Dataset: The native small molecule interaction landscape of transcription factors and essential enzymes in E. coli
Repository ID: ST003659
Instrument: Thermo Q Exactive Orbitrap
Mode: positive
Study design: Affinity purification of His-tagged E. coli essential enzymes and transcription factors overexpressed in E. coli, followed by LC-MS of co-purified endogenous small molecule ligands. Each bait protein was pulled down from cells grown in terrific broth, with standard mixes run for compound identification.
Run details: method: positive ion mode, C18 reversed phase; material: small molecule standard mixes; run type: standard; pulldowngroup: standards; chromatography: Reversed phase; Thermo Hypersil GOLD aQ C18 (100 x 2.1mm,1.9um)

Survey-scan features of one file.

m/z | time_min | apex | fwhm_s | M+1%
202.873 | 0.65 | 3.6e4 | 44 | -
180.984 | 0.67 | 3.1e5 | 49 | -
436.014 | 0.67 | 1.2e5 | 5 | -
199.022 | 0.67 | 9.6e4 | 17 | -
545.967 | 0.67 | 6.3e4 | 4 | -
199.955 | 0.67 | 4.5e4 | 24 | -
438.011 | 0.67 | 4.2e4 | 5 | -
172.990 | 0.67 | 3.4e4 | 34 | -
457.848 | 0.67 | 3.3e4 | 14 | -
150.969 | 0.67 | 2.7e4 | 29 | -
368.029 | 0.68 | 2.9e5 | 4 | -
582.112 | 0.68 | 2.6e5 | 4 | -
446.043 | 0.68 | 2.4e5 | 4 | -
208.976 | 0.68 | 2.3e5 | 5 | -
421.003 | 0.68 | 2.1e5 | 5 | -
459.003 | 0.68 | 2.0e5 | 5 | -
569.099 | 0.68 | 1.8e5 | 4 | -
253.093 | 0.68 | 1.7e5 | 4 | -
153.054 | 0.68 | 1.5e5 | 4 | -
275.075 | 0.68 | 1.5e5 | 5 | -
384.036 | 0.68 | 1.5e5 | 5 | -
197.025 | 0.68 | 1.5e5 | 5 | -
530.957 | 0.68 | 1.4e5 | 4 | -
268.979 | 0.68 | 1.3e5 | 4 | -
406.097 | 0.68 | 1.3e5 | 4 | -
215.036 | 0.68 | 1.2e5 | 5 | -
226.942 | 0.68 | 1.1e5 | 6 | -
584.110 | 0.68 | 1.1e5 | 3 | -
277.974 | 0.68 | 1.0e5 | 5 | -
251.982 | 0.68 | 9.5e4 | 5 | -
394.021 | 0.68 | 8.9e4 | 4 | -
275.039 | 0.68 | 8.7e4 | 3 | -
225.020 | 0.68 | 8.7e4 | 4 | -
290.086 | 0.68 | 7.6e4 | 5 | -
423.000 | 0.68 | 7.3e4 | 5 | -
225.963 | 0.68 | 7.2e4 | 4 | -
291.049 | 0.68 | 7.1e4 | 4 | -
300.975 | 0.68 | 6.8e4 | 18 | -
207.992 | 0.68 | 6.8e4 | 4 | -
331.083 | 0.68 | 6.8e4 | 4 | -
